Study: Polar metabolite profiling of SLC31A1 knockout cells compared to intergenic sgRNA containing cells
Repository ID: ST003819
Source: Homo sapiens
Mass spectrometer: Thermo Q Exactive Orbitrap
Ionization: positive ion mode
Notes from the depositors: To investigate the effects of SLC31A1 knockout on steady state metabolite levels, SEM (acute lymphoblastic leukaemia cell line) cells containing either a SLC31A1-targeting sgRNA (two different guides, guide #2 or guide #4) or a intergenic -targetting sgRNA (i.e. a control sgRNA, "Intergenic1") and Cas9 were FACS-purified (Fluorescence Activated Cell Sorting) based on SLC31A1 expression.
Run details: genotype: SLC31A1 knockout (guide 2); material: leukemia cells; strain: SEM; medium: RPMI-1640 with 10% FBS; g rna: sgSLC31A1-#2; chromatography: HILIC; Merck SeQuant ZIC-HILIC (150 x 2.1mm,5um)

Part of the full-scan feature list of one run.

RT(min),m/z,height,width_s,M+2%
2.97,155.081,6.3e6,7,-
2.97,84.044,5.9e6,8,-
2.97,197.044,2.8e6,12,-
2.97,234.077,2.1e6,66,-
2.99,118.086,3.3e6,60,-
2.99,349.110,1.8e6,15,-
3.01,123.055,1.1e7,9,-
3.01,171.113,9.9e6,20,-
3.01,129.075,1.4e6,10,-
3.03,102.055,1.2e6,73,-
3.07,212.095,1.9e7,157,-
3.09,144.982,2.0e6,16,45
3.12,417.020,4.0e6,19,8
3.14,137.082,1.9e6,5,-
3.14,140.082,1.8e6,5,-
3.14,112.087,1.7e6,5,-
3.14,73.076,1.6e6,5,-
3.14,213.098,1.5e6,156,-
3.14,136.087,1.3e6,5,-
3.22,104.071,3.2e6,78,-
3.22,156.065,2.4e6,12,-
3.26,113.071,1.9e6,10,-
3.28,149.060,2.6e6,22,-
3.32,270.315,1.6e6,58,-
3.36,498.879,1.9e6,24,23
3.38,217.070,1.5e6,20,-
3.43,311.073,6.4e6,13,2
3.45,127.039,1.7e7,14,1
3.45,289.091,1.2e7,15,2
3.45,482.905,3.2e6,31,-
3.51,185.092,1.2e7,17,1
3.51,167.081,1.3e6,16,-
3.53,910.847,1.2e6,21,40
3.55,478.952,2.7e6,50,-
3.57,127.086,3.3e6,13,-
3.59,187.060,3.1e6,18,-
3.59,169.049,1.7e6,18,-
3.63,113.071,1.1e7,9,-
3.63,170.081,7.6e6,10,-
3.65,232.154,7.9e6,17,-
3.65,118.086,3.2e6,5,-
3.65,152.070,1.4e6,14,-
3.67,466.907,6.2e6,31,-
3.67,143.081,1.2e6,5,-
3.68,468.903,1.2e6,31,-
3.70,477.949,1.6e7,48,-
3.70,479.944,2.7e6,47,-
3.72,452.927,2.4e6,31,-
3.74,450.932,1.8e7,31,-
3.74,878.875,4.0e6,23,31
3.76,99.055,4.6e6,10,-
3.78,143.081,3.6e6,10,-
3.80,168.065,1.7e6,15,-
3.82,873.919,7.0e6,25,34
3.82,104.070,2.1e6,26,-
3.82,532.014,1.5e6,29,12
3.82,599.056,1.3e6,31,-
3.84,171.076,1.6e6,18,-
3.84,449.968,1.2e6,43,-
3.86,118.086,3.5e6,14,-
3.86,451.936,2.9e6,30,-
3.88,446.009,1.6e6,46,-
3.90,186.076,2.7e6,17,-
3.93,446.980,4.2e7,46,-
3.93,447.973,3.1e7,45,-
3.93,85.076,1.5e6,5,-
3.99,118.086,3.6e6,14,-
4.01,445.977,2.3e8,46,-
4.03,410.940,6.2e6,44,13
4.05,445.951,2.2e6,39,7
4.05,445.945,1.8e6,43,12
4.07,180.086,2.2e6,30,-
4.13,157.097,2.0e6,17,-
4.14,257.076,4.6e6,30,2
4.20,118.086,2.9e6,17,-
4.22,841.947,1.5e6,30,27
4.28,73.076,1.5e7,3,-
4.28,97.076,9.1e6,3,-
4.28,101.071,8.4e6,5,-
4.28,112.087,8.2e6,5,-
4.28,140.082,4.4e6,5,-
4.28,102.066,4.2e6,6,-
4.28,137.082,4.1e6,5,-
4.28,124.087,3.9e6,5,-
4.28,98.071,3.9e6,5,-
4.28,83.060,3.8e6,36,-
4.28,154.097,2.6e6,6,-
4.28,151.098,2.6e6,5,-
4.28,136.087,2.2e6,5,-
4.28,155.093,1.9e6,5,-
4.28,85.076,1.9e6,6,-
4.28,110.071,1.9e6,5,-
4.28,179.093,1.8e6,5,-
4.28,163.098,1.8e6,7,-
4.28,167.093,1.7e6,9,-
4.28,126.066,1.6e6,6,-
4.28,168.113,1.6e6,8,-
4.28,193.108,1.5e6,6,-
4.28,181.108,1.5e6,11,-
4.28,208.119,1.5e6,8,-
4.28,194.103,1.4e6,8,-
4.28,123.066,1.4e6,6,-
4.28,113.071,1.3e6,5,-
4.28,122.071,1.3e6,5,-
4.28,138.102,1.3e6,11,-
4.28,190.107,1.2e6,133,-
4.28,175.098,1.2e6,9,-
4.28,152.082,1.2e6,6,-
4.28,165.077,1.2e6,5,-
4.28,156.077,1.1e6,6,-
4.28,206.103,1.1e6,8,-
4.36,143.081,2.5e7,14,-
4.36,112.039,2.2e6,7,-
4.36,125.071,1.8e6,15,-
4.36,162.076,1.3e6,14,-
4.36,136.062,1.2e6,14,-
4.37,172.060,4.3e6,8,-
4.47,117.085,1.1e6,3,-
4.55,129.066,3.2e6,6,-
4.55,118.086,1.9e6,10,-
4.60,117.085,1.1e7,13,-
4.60,114.066,6.4e6,13,-
4.60,243.050,4.1e6,31,-
4.60,129.066,4.0e6,8,-
4.62,137.082,1.6e6,6,-
4.62,140.082,1.1e6,5,-
4.66,83.060,2.0e6,7,-
4.68,73.076,2.1e6,6,-
4.74,89.996,1.2e6,13,-
4.78,129.104,1.5e6,5,-
4.87,88.076,2.6e6,12,-
4.93,220.118,6.7e6,45,-
4.93,89.996,1.3e6,17,-
5.01,120.081,9.9e6,17,-
5.01,126.101,2.2e6,16,-
5.03,166.086,1.1e7,17,-
5.03,172.106,2.4e6,17,5
5.03,128.101,2.2e6,11,-
5.05,129.105,2.9e7,16,-
5.05,175.110,2.5e6,16,-
5.06,176.113,3.2e7,18,1
5.06,413.994,3.6e6,51,-
5.22,140.107,3.6e6,25,-
5.22,111.080,1.5e6,44,-
5.26,413.983,2.1e6,59,-
5.28,378.968,4.5e6,61,-
5.29,414.005,2.3e8,62,8
5.29,809.976,3.2e7,62,23
5.29,89.997,1.6e6,21,-
5.35,353.116,4.1e6,7,4
5.35,120.081,1.7e6,14,-
5.37,243.050,1.4e6,40,-
5.41,202.071,8.8e6,10,1
5.41,171.113,7.0e6,9,-
5.41,142.050,2.4e6,10,-
5.41,294.154,1.3e6,9,-
5.41,141.066,1.2e6,17,-
5.43,173.092,3.1e7,9,1
5.43,159.121,2.1e6,22,-
5.43,155.081,2.0e6,12,-
5.43,144.982,1.6e6,189,-
5.45,118.086,4.0e6,8,-
5.47,111.055,5.3e6,10,-
5.47,129.066,3.0e6,12,-
5.52,86.096,1.3e7,8,-
5.52,138.116,1.5e6,6,-
5.54,158.117,3.0e7,24,-
5.54,83.060,2.2e6,46,-
5.54,129.105,1.3e6,9,-
5.58,132.102,4.7e7,15,-
5.58,138.116,1.8e6,9,-
5.60,139.119,4.4e7,15,-
5.60,86.096,1.7e7,12,-
5.60,92.110,1.3e7,6,-
5.60,133.105,3.2e6,16,-
5.60,159.076,2.9e6,14,-
5.62,197.044,1.1e7,20,1
5.62,346.149,7.7e6,14,3
5.64,353.166,5.8e6,14,2
5.70,92.110,1.1e7,9,-
5.72,192.087,1.0e7,15,1
5.72,171.113,6.9e6,16,-
5.74,215.055,5.5e7,22,1
5.74,173.092,3.5e6,10,-
5.74,232.081,3.4e6,22,2
5.76,155.034,1.2e6,28,-
5.77,204.123,1.1e7,14,-
5.81,186.076,1.7e6,15,-
5.85,217.118,1.3e6,15,-
5.87,171.113,7.6e6,13,-
5.89,86.096,1.7e7,9,-
5.89,162.076,1.2e6,17,-
5.93,203.055,2.2e6,25,-
5.99,120.065,1.1e6,42,-
6.01,132.102,4.8e7,16,-
6.01,139.119,4.4e7,9,-
6.01,86.096,2.2e7,15,-
6.01,138.116,1.4e6,13,-
6.02,92.110,1.7e7,8,-
6.04,119.090,4.2e6,14,-
6.06,118.086,7.2e7,14,-
6.08,418.960,3.9e6,67,-
6.08,133.105,3.1e6,18,-
6.16,814.932,2.6e6,76,-
6.18,171.113,7.6e6,9,-
6.18,124.087,1.6e6,31,-
6.28,156.072,3.9e7,6,-
6.28,150.058,1.2e7,7,-
6.29,205.097,4.1e6,17,-
6.31,199.107,4.2e6,17,-
6.31,216.134,2.5e6,17,-
6.31,166.107,1.3e6,13,-
6.33,188.071,8.3e6,17,-
6.33,171.113,7.9e6,7,-
6.33,104.053,1.7e6,16,5
6.35,150.058,1.5e7,10,5
6.35,133.032,7.4e6,16,5
6.35,109.063,4.8e6,16,-
6.35,158.068,2.4e6,17,-
6.35,155.069,2.3e6,15,-
6.37,156.072,4.9e7,6,-
6.37,138.049,2.2e7,10,4
6.39,203.103,5.1e6,13,-
6.39,83.060,2.1e6,94,-
6.45,102.055,1.3e7,13,-
6.54,120.065,8.5e6,41,-
6.56,90.055,4.3e6,29,-
6.58,102.055,1.5e7,8,-
6.58,232.081,1.1e6,17,-
6.62,159.076,1.6e7,13,-
6.62,185.092,1.8e6,35,-
6.62,123.055,1.3e6,13,-
6.64,141.066,1.9e7,13,-
6.66,239.139,3.6e6,116,-
6.80,219.097,3.8e6,9,-
6.82,171.113,9.9e6,16,-
6.82,241.079,1.8e6,8,-
6.85,203.103,2.8e6,16,22
6.87,130.050,3.0e6,9,-
6.89,367.005,4.5e6,8,8
6.89,201.087,3.7e6,12,-
6.89,388.986,2.3e6,7,9
6.89,168.011,1.5e6,8,-
6.89,171.076,1.5e6,8,-
6.89,189.087,1.4e6,8,-
6.89,127.050,1.2e6,8,-
6.91,154.050,1.4e6,8,-
6.93,171.113,1.1e7,9,-
6.93,190.107,2.8e6,21,-
6.93,234.077,2.5e6,73,5
6.93,205.118,2.2e6,9,-
6.93,257.063,2.1e6,10,-
6.93,203.139,1.3e6,13,-
6.95,139.050,1.9e7,9,1
6.95,157.061,1.7e7,9,1
6.95,121.040,1.7e6,9,-
6.95,216.086,1.1e6,12,-
6.97,184.072,1.3e6,9,-
6.99,104.071,5.3e6,59,-
6.99,158.045,1.2e6,13,-
7.01,191.103,1.8e6,10,-
7.05,124.087,2.3e6,7,-
7.05,72.081,2.0e6,5,-
7.07,77.091,5.1e6,5,-
7.09,170.092,1.1e7,12,1
7.13,118.086,2.5e7,8,-
7.13,77.091,1.2e7,5,-
7.15,72.081,4.8e6,6,-
7.16,124.100,3.0e7,10,-
7.16,123.097,1.2e6,10,-
7.18,77.091,1.3e7,7,-
7.20,222.097,1.2e6,17,-
7.22,294.054,1.5e6,160,-
7.24,120.065,8.7e6,12,-
7.24,117.074,3.3e6,3,-
7.28,173.056,2.3e6,24,-
7.30,121.081,1.7e6,5,-
7.32,116.071,3.9e8,6,-
7.36,70.065,1.2e7,7,-
7.36,116.037,1.7e6,12,-
7.40,116.070,4.7e8,9,-
7.40,122.084,9.0e7,13,-
7.42,117.074,2.7e7,14,-
7.42,70.065,1.2e7,7,-
7.42,75.075,6.1e6,13,-
7.43,121.081,3.2e6,12,-
7.43,157.097,1.7e6,15,-
7.45,184.060,3.6e6,14,-
7.51,88.076,3.1e6,17,-
7.55,247.092,2.5e6,12,-
7.59,165.055,5.4e6,6,-
7.59,120.065,2.1e6,5,-
7.63,187.071,8.0e6,13,-
7.63,147.044,1.5e6,13,-
7.63,119.049,1.3e6,9,-
7.65,192.108,3.9e7,13,-
7.65,182.081,1.7e7,13,1
7.65,145.100,1.4e7,13,-
7.65,174.085,1.2e7,9,-
7.65,136.076,7.7e6,12,-
7.65,130.068,5.5e6,14,-
7.65,127.076,3.2e6,12,-
7.65,123.044,2.2e6,10,-
7.65,169.061,2.0e6,12,-
7.67,170.092,3.3e6,14,-
7.67,156.074,3.1e6,12,-
7.67,191.105,2.5e6,10,-
7.67,188.101,2.3e6,12,-
7.69,206.102,9.9e6,12,1
7.69,128.071,1.9e6,10,-
7.69,83.060,1.9e6,82,-
7.69,219.097,1.7e6,14,-
7.72,171.076,1.2e7,12,-
7.72,162.112,1.9e6,3,-
7.74,189.087,3.3e7,13,1
7.76,217.082,8.5e6,14,1
7.76,153.066,3.4e6,12,-
7.76,214.071,1.9e6,16,-
7.78,162.112,1.4e7,5,-
7.88,162.112,2.3e7,7,1
7.90,171.113,7.1e6,46,-
7.90,120.065,2.6e6,42,-
7.92,104.071,6.2e6,28,-
7.92,146.118,5.2e6,10,-
7.96,89.034,1.4e6,10,-
7.98,171.113,7.0e6,13,-
7.98,201.087,2.6e6,10,-
7.99,220.081,1.2e6,61,-
8.03,234.077,3.3e6,44,-
8.07,175.108,4.5e6,12,-
8.09,385.128,1.3e6,12,-
8.11,249.108,1.3e6,10,-
8.19,173.092,1.4e6,13,-
8.23,166.053,8.1e6,10,13
8.23,225.048,2.4e6,8,-
8.23,149.027,1.1e6,10,-
8.25,172.067,5.0e6,10,-
8.25,243.047,1.2e6,13,-
8.27,155.045,2.4e6,10,-
8.29,203.066,4.0e7,10,-
8.29,185.056,2.1e7,10,1
8.29,167.045,1.1e7,10,1
8.29,137.035,8.2e6,10,-
8.29,104.071,7.3e6,36,-
8.29,162.076,1.8e6,32,-
8.32,187.071,2.4e6,9,-
8.32,259.045,1.5e6,9,-
8.34,214.071,2.8e7,10,1
8.34,118.086,7.3e6,41,-
8.34,204.087,4.3e6,10,-
8.34,186.076,1.3e6,10,22
8.36,171.113,8.0e6,25,-
8.38,247.057,1.1e7,9,1
8.38,269.039,3.2e6,9,-
8.40,298.093,1.3e6,9,-
8.40,232.081,1.2e6,17,-
8.42,236.076,4.8e6,9,-
8.42,205.068,4.4e6,15,-
8.42,166.071,1.5e6,45,-
8.44,217.082,1.1e7,10,-
8.44,143.045,2.9e6,12,-
8.44,258.110,2.8e6,10,-
8.48,244.081,1.1e8,10,1
8.48,323.012,4.4e6,14,9
8.48,226.071,2.2e6,10,-
8.48,319.005,1.6e6,13,10
8.52,247.140,1.8e6,9,-
8.52,196.073,1.2e6,9,-
8.54,212.095,1.0e8,98,4
8.55,202.035,4.5e6,8,-
8.55,303.068,2.4e6,13,-
8.65,713.065,2.3e6,9,76
8.65,711.068,1.9e6,9,-
8.65,338.050,1.1e6,10,-
8.65,717.059,1.1e6,9,39
8.67,192.050,5.3e6,15,-
8.71,280.102,1.3e6,10,-
8.75,219.097,8.5e6,16,-
8.75,201.087,1.7e6,13,-
8.75,276.195,1.5e6,139,-
8.75,135.055,1.2e6,9,-
8.77,102.055,3.3e6,6,-
8.77,140.034,2.1e6,10,-
8.77,107.065,1.2e6,5,-
8.81,110.071,4.4e6,6,-
8.81,78.067,1.9e6,6,-
8.83,120.065,1.3e7,13,-
8.83,102.055,3.8e6,7,-
8.83,146.165,1.3e6,18,-
8.84,156.077,4.3e7,13,1
8.84,125.076,1.1e7,13,-
8.84,164.085,3.8e6,13,-
8.84,107.065,2.3e6,10,-
8.84,164.091,1.7e6,15,-
8.84,74.060,1.7e6,13,-
8.86,165.088,8.9e7,13,1
8.86,118.079,1.8e7,13,-
8.86,362.083,1.7e6,8,-
8.90,133.069,6.8e6,6,-
8.90,86.060,4.9e6,6,-
